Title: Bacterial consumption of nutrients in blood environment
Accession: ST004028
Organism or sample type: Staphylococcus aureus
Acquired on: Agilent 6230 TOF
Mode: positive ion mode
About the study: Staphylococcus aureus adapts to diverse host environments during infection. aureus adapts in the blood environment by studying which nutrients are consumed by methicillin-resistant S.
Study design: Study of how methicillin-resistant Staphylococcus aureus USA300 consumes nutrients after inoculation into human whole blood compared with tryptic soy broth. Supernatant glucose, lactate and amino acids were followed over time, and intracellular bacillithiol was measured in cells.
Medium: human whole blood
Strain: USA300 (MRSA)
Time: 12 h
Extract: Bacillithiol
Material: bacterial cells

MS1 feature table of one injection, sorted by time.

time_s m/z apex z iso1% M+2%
1191 323.157 8.8e3 - - -
1193 182.095 1.8e4 - - -
1193 196.095 1.6e4 - - -
1193 235.103 1.6e4 - - -
1193 170.077 1.5e4 - - -
1194 76.036 2.0e4 - - -
1194 216.085 9.1e3 - - -
1195 104.105 1.3e4 - - -
1198 315.030 1.1e4 - - -
1198 276.091 9.4e3 - - -
1198 316.978 8.3e3 - - -
1199 185.595 1.0e4 - - -
1199 142.072 9.7e3 - - -
1200 224.101 8.3e3 - - -
1201 210.101 2.5e4 - - -
1201 246.123 1.5e4 - - -
1201 291.104 1.1e4 - - -
1201 273.080 1.0e4 - - -
1202 362.980 7.9e3 - - -
1204 295.207 1.9e4 - - -
1205 209.186 7.8e3 - - -
1206 192.071 1.4e4 - - -
1207 215.115 2.6e4 - - -
1207 92.067 1.6e4 - - -
1208 280.171 1.3e4 - - -
1209 281.127 1.3e4 - - -
1209 185.599 1.2e4 - - -
1209 272.102 1.2e4 - - -
1209 212.102 1.1e4 - - -
1209 352.956 1.1e4 - - -
1209 175.041 8.8e3 - - -
1210 182.099 2.1e4 - - -
1210 273.078 9.8e3 - - -
1211 178.120 1.2e4 - - -
1212 217.114 1.9e4 - - -
1212 322.185 1.5e4 - - -
1212 192.067 1.3e4 - - -
1212 297.149 1.3e4 - - -
1212 236.118 1.1e4 - - -
1212 272.967 1.0e4 - - -
1212 146.999 8.8e3 - - -
1213 285.113 1.6e4 - - -
1214 241.094 3.4e4 - - -
1214 132.081 2.8e4 - - -
1214 327.135 1.5e4 - - -
1214 315.029 1.1e4 - - -
1216 76.035 2.1e4 - - -
1216 182.093 1.9e4 - - -
1216 172.088 1.2e4 - - -
1217 293.132 2.3e4 - - -
1217 305.117 1.2e4 - - -
1217 199.127 8.6e3 - - -
1219 173.031 2.8e4 - - -
1219 293.134 2.4e4 - - -
1219 159.011 2.3e4 - - -
1219 171.089 2.0e4 - - -
1219 281.131 1.3e4 - - -
1219 277.121 1.2e4 - - -
1219 323.154 9.4e3 - - -
1221 232.107 1.7e4 - - -
1221 279.691 1.6e4 - - -
1221 270.114 1.3e4 - - -
1222 321.029 8.8e3 - - -
1222 216.085 8.7e3 - - -
1223 200.054 1.4e4 - - -
1224 192.071 1.3e4 - - -
1224 254.112 1.0e4 - - -
1224 113.047 9.8e3 - - -
1224 175.042 9.2e3 - - -
1226 278.214 1.8e4 - - -
1226 322.190 1.5e4 - - -
1226 278.147 9.9e3 - - -
1227 252.990 9.5e3 - - -
1228 276.089 9.9e3 - - -
1228 219.056 9.3e3 - - -
1229 241.095 3.6e4 - - -
1229 132.074 2.8e4 - - -
1230 327.131 1.3e4 - - -
1230 248.089 1.3e4 - - -
1230 147.001 8.3e3 - - -
1231 115.081 1.4e4 - - -
1231 133.559 8.5e3 - - -
1231 413.225 8.3e3 - - -
1232 182.096 1.9e4 - - -
1232 154.070 8.5e3 - - -
1233 185.598 1.2e4 - - -
1233 145.008 8.4e3 - - -
1234 270.114 1.3e4 - - -
1235 262.098 1.4e4 - - -
1236 277.123 1.1e4 - - -
1236 236.119 1.0e4 - - -
1236 321.027 8.2e3 - - -
1238 235.105 1.5e4 - - -
1238 216.087 9.6e3 - - -
1240 315.028 1.2e4 - - -
1240 199.083 1.1e4 - - -
1240 189.061 9.5e3 - - -
1240 266.113 8.3e3 - - -
1241 276.095 9.2e3 - - -
1242 278.203 1.8e4 - - -
1242 322.185 1.6e4 - - -
1242 254.111 9.4e3 - - -
1243 142.070 1.2e4 - - -
1245 132.081 3.1e4 - - -
1246 173.077 4.4e4 - - -
1246 171.086 1.8e4 - - -
1246 281.131 1.3e4 - - -
1246 224.104 9.2e3 - - -
1246 325.149 8.6e3 - - -
1247 297.152 1.3e4 - - -
1247 212.102 9.6e3 - - -
1247 175.045 8.5e3 - - -
1248 233.083 1.6e4 - - -
1249 234.113 1.5e4 - - -
1250 147.002 8.9e3 - - -
1250 319.139 8.9e3 - - -
1251 327.137 1.5e4 - - -
1251 248.087 1.3e4 - - -
1251 325.157 9.9e3 - - -
1252 279.126 1.5e4 - - -
1252 312.154 9.2e3 - - -
1252 189.066 8.2e3 - - -
1253 234.114 1.3e4 - - -
1254 200.053 1.4e4 - - -
1254 266.110 8.3e3 - - -
1254 130.536 8.0e3 - - -
1256 262.101 1.4e4 - - -
1256 236.119 1.2e4 - - -
1256 362.981 8.4e3 - - -
1258 322.189 1.6e4 - - -
1258 337.054 1.3e4 - - -
1258 216.089 1.0e4 - - -
1259 305.119 1.1e4 - - -
1259 273.082 1.1e4 - - -
1259 329.156 9.2e3 - - -
1259 189.063 8.8e3 - - -
1260 241.096 3.7e4 - - -
1261 281.129 1.2e4 - - -
1262 115.045 3.7e4 - - -
1262 223.103 2.2e4 - - -
1262 235.102 1.5e4 - - -
1262 296.158 1.0e4 - - -
1262 276.991 9.0e3 - - -
1264 246.123 1.5e4 - - -
1264 276.096 8.8e3 - - -
1265 262.098 1.4e4 - - -
1266 278.214 1.7e4 - - -
1266 315.030 1.2e4 - - -
1267 297.147 1.3e4 - - -
1267 325.152 9.1e3 - - -
1268 232.104 1.6e4 - - -
1268 189.060 8.7e3 - - -
1269 200.007 1.7e4 - - -
1269 288.112 1.3e4 - - -
1269 172.088 1.1e4 - - -
1270 173.069 4.2e4 - - -
1270 200.056 1.3e4 - - -
1271 369.065 8.0e3 - - -
1272 240.124 1.0e4 - - -
1273 223.101 2.2e4 - - -
1274 278.203 1.7e4 - - -
1274 56.977 1.5e4 - - -
1275 311.031 1.7e4 - - -
1275 170.074 1.5e4 - - -
1275 281.130 1.2e4 - - -
1275 352.955 1.0e4 - - -
1275 266.109 8.6e3 - - -
1276 241.094 3.6e4 - - -
1276 159.013 2.3e4 - - -
1276 206.152 1.6e4 - - -
1276 305.115 1.2e4 - - -
1276 113.047 9.8e3 - - -
1276 212.102 9.5e3 - - -
1277 293.134 2.9e4 - - -
1277 254.115 9.2e3 - - -
1278 273.081 1.1e4 - - -
1278 224.106 8.3e3 - - -
1279 337.049 1.1e4 - - -
1279 299.102 8.3e3 - - -
1280 248.085 1.4e4 - - -
1280 280.171 1.3e4 - - -
1280 266.106 8.7e3 - - -
1280 316.977 8.4e3 - - -
1282 279.124 1.4e4 - - -
1282 321.027 8.2e3 - - -
1284 172.088 1.1e4 - - -
1285 322.186 1.6e4 - - -
1285 219.056 9.3e3 - - -
1286 296.152 9.2e3 - - -
1287 262.099 1.4e4 - - -
1287 299.105 8.0e3 - - -
1288 323.156 1.1e4 - - -
1288 276.091 9.3e3 - - -
1289 295.206 2.0e4 - - -
1289 212.105 9.0e3 - - -
1289 224.103 8.8e3 - - -
1290 170.075 1.5e4 - - -
1291 293.133 2.8e4 - - -
1291 281.133 1.4e4 - - -
1291 325.152 9.0e3 - - -
